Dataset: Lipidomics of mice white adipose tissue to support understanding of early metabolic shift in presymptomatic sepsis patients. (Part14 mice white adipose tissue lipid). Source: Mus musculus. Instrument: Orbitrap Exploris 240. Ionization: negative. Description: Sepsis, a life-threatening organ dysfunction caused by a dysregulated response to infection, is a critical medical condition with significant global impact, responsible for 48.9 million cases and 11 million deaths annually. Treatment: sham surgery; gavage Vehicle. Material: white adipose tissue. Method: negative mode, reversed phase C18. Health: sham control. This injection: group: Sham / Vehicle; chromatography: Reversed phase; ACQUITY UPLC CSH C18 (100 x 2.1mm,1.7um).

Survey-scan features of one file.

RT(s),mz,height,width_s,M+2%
407,727.108,1.7e6,6,54
407,929.132,9.3e5,14,-
409,952.051,2.3e6,7,94
409,933.127,1.7e6,7,62
409,962.079,1.3e6,7,56
409,931.131,9.7e5,14,-
409,853.135,2.8e5,6,103
409,747.566,1.9e6,8,11
409,944.020,1.3e6,6,47
409,942.023,1.1e6,6,-
412,738.508,7.7e5,7,12
413,1007.148,1.8e6,20,-
413,850.560,3.9e5,8,-
413,956.150,7.6e5,13,75
413,959.072,7.5e5,32,-
413,983.046,2.4e5,8,-
414,930.133,7.5e5,14,-
414,1017.037,3.0e5,17,-
414,984.045,2.5e5,8,64
415,1009.137,2.1e6,15,67
415,1018.021,2.0e6,11,-
415,1038.078,1.1e6,9,76
415,959.149,3.3e5,14,-
415,1020.019,2.6e6,11,62
415,1016.036,2.9e5,16,-
420,215.868,3.5e5,28,-
420,341.049,2.3e5,28,-
421,207.837,4.3e5,23,-
421,1092.039,3.2e5,13,-
422,1026.068,5.5e5,17,-
422,1112.096,2.6e5,9,74
422,1036.098,2.5e5,20,-
423,1104.066,7.6e5,11,47
423,1102.068,6.0e5,11,-
423,967.174,3.9e5,19,-
423,1083.145,3.4e5,12,84
423,1093.040,3.1e5,13,-
423,219.845,5.8e5,28,-
423,1094.037,4.7e5,13,67
423,968.174,3.9e5,19,53
424,878.125,4.6e5,20,-
425,782.638,1.2e6,9,13
425,221.842,4.0e5,29,-
426,205.840,4.2e5,29,-
426,892.085,2.6e5,21,-
429,834.529,3.4e5,10,-
431,877.124,5.2e5,20,-
431,805.196,4.8e5,11,33
431,879.124,4.2e5,21,-
431,895.089,2.7e5,22,-
432,916.146,2.6e6,8,54
432,886.060,2.4e6,11,-
432,890.056,2.1e6,10,-
432,889.059,2.1e6,10,-
432,920.165,4.5e5,9,95
432,930.199,4.0e5,7,-
432,956.101,3.1e5,5,-
432,893.049,2.7e5,9,-
433,297.047,6.7e5,14,-
433,859.198,6.0e5,9,70
433,863.161,1.1e6,6,77
433,815.232,9.7e5,7,53
433,371.066,4.5e5,12,21
434,817.158,1.7e6,7,66
434,893.154,1.3e6,7,73
434,727.107,9.2e5,7,50
434,931.141,2.8e5,9,-
434,948.070,2.6e5,10,-
434,853.135,2.6e5,8,-
434,887.062,1.6e6,11,-
434,891.056,9.8e5,10,-
434,803.104,3.9e5,9,-
434,904.126,3.1e5,9,-
434,854.140,2.9e5,7,-
434,805.105,2.8e5,8,28
434,855.135,2.7e5,7,-
435,776.544,4.4e5,9,-
435,804.106,3.3e5,7,-
435,944.020,3.2e5,11,58
435,911.063,2.7e5,10,-
435,919.094,2.6e5,12,-
436,952.051,4.1e5,11,96
436,933.133,3.6e5,11,63
436,942.023,2.9e5,10,-
436,909.065,2.4e5,10,-
437,1028.053,3.1e5,8,104
438,1009.141,2.9e5,9,49
438,1018.024,2.4e5,7,106
440,958.071,8.4e5,13,-
440,956.073,6.1e5,14,-
441,966.103,6.8e5,18,106
441,960.070,4.7e5,11,-
443,221.842,4.0e5,15,-
444,762.508,1.1e6,8,14
444,970.103,4.3e5,11,50
444,982.041,2.8e5,8,110
444,992.069,2.6e5,7,80
444,826.560,1.6e6,9,14
444,893.086,2.4e5,11,-
445,205.840,4.4e5,13,-
